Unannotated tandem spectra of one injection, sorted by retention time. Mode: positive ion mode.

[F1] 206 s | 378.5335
376.199	22
375.195	24
374.181	25
373.681	32
371.217	18
369.854	17
361.862	17
360.188	28
342.182	27
341.686	29
328.703	28
322.106	19
279.136	17
261.124	26
259.076	48
244.166	100
233.137	20
214.121	19
195.076	17
185.165	17
185.093	18
178.049	16
176.036	21
167.080	39
147.113	20
129.102	36
120.080	24
110.070	32

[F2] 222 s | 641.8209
641.822	100
573.314	3
534.769	3
534.264	8
533.770	7
486.244	3
485.739	4
485.239	10
471.243	7
397.164	12
380.671	4
380.173	10
363.180	7
324.655	3
315.174	15
314.170	81
269.106	11
235.121	2
217.118	15
166.062	4
118.084	3

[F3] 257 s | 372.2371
372.237	15
340.132	4
279.197	4
261.090	5
245.166	10
245.149	12
245.129	10
244.165	100
243.079	6
234.098	4
233.095	32
226.155	11
218.137	4
217.133	25
215.084	9
188.073	3
186.094	4
185.164	3
185.092	33
168.084	5
167.081	71
147.111	19
130.085	7
129.101	15
122.059	4
120.079	7
104.051	12
102.053	8

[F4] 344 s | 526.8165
526.816	100
524.281	4
470.774	3
470.275	6
461.773	4
461.269	7
442.767	4
442.264	14
441.763	31
426.207	3
425.705	6
425.211	7
412.743	3
404.731	3
398.745	4
376.218	4
313.693	3
302.150	8
230.157	9
229.155	83
213.122	4
197.128	3
183.149	4
171.148	3
171.113	5
169.133	3
155.080	3
116.069	8

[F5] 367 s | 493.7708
480.281	10
422.243	4
399.203	11
383.229	7
380.198	5
379.697	9
378.162	4
366.223	4
365.217	18
360.192	10
338.227	4
337.222	15
263.139	21
245.128	8
235.144	22
229.155	15
217.133	10
215.137	5
213.159	5
199.144	7
185.162	5
183.149	7
171.150	4
155.080	5
136.075	19
120.078	6
117.072	7
116.069	100

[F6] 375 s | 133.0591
130.949	4
130.064	41
130.036	9
120.045	8
117.051	14
116.048	23
113.962	8
107.068	8
107.049	6
106.064	100
105.053	12
105.034	30
104.047	47
103.054	21
98.011	9
95.048	15

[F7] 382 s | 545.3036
545.304	7
530.297	8
464.258	6
463.254	23
445.243	5
408.192	4
399.203	18
384.232	23
383.229	100
301.194	12
300.192	64
286.176	18
263.138	6
255.168	5
245.128	14
235.144	10
230.158	10
229.154	94
217.133	6
202.126	8
201.123	73
183.149	4
174.132	7
173.128	49
155.080	13
136.075	12
120.079	7
116.070	7

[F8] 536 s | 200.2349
200.238	55
155.083	30
154.069	38
144.958	28
133.986	28
131.973	88
128.948	100
125.967	36
125.020	23
124.982	23
124.111	23
123.091	23
117.934	52
116.976	47
115.978	32
114.986	31
114.970	85
114.955	58
112.955	60
105.070	26
103.052	42
100.941	36
100.075	27
98.055	31
97.969	26
97.957	23
96.961	30
96.936	24

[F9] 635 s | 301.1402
301.139	100
298.348	24
255.156	22
245.043	30
228.861	23
227.968	28
226.959	20
207.884	22
191.003	29
184.891	30
177.076	21
171.133	22
171.112	22
157.895	25
151.076	29
143.980	32
132.980	22
130.064	21
126.101	25
115.075	22
111.116	45
111.018	23
107.965	21
107.102	34
105.066	24
100.074	21
99.115	21
97.099	22

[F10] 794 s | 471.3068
471.311	58
469.300	25
468.516	22
468.483	18
467.367	21
427.108	18
405.298	19
405.225	21
369.372	19
325.139	19
322.242	21
301.212	27
272.118	22
247.896	24
199.151	21
167.142	18
167.040	21
165.091	49
159.099	32
158.964	35
153.088	18
140.066	33
133.081	34
129.986	100
122.104	21
118.836	26
108.087	18
107.965	19

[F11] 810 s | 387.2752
387.275	53
385.293	36
383.303	20
348.353	10
344.192	12
342.208	22
341.310	19
339.177	10
267.269	24
255.144	39
254.145	82
245.014	11
243.015	20
242.022	17
241.021	100
225.111	10
210.986	13
208.997	27
195.064	10
181.052	13
150.989	22
149.022	23
123.116	24
111.113	21
109.100	35
98.103	10
97.098	16
95.083	24

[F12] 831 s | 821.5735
723.503	7
722.498	13
682.475	8
681.471	16
679.458	4
588.426	3
413.323	3
146.095	5
142.115	5
141.112	100
133.063	4
120.087	4
119.084	59
112.085	30
98.069	7

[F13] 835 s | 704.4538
704.457	100
683.479	3
419.182	1
362.924	1
226.951	5
135.079	2
133.063	1
121.091	1
120.087	17
119.084	39
111.043	1

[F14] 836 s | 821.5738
723.501	7
722.499	17
682.474	6
681.471	14
679.455	5
146.095	3
142.114	6
141.112	100
133.063	4
120.087	4
119.084	51
112.085	31
98.069	4

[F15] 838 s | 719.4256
719.428	100
717.436	1
497.282	1
447.903	1
429.337	1
265.962	1
226.951	4
158.964	2
119.082	1

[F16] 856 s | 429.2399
427.339	4
360.325	3
311.297	5
226.951	87
158.963	100

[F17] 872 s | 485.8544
485.851	26
481.262	13
478.340	11
477.844	32
477.341	49
474.862	20
473.362	18
466.852	11
442.308	11
441.294	24
415.253	20
351.702	13
351.199	51
340.208	16
284.177	16
283.175	43
265.166	12
232.128	23
221.138	25
210.118	26
188.103	43
177.112	74
175.096	11
166.090	31
144.074	24
141.112	10
133.084	100
129.986	12

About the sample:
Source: Photorhabdus
Mass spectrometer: impact
Preparation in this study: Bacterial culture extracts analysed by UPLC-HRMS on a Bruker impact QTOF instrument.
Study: Xenorhabdus Photorhabdus GoetheUni
MassIVE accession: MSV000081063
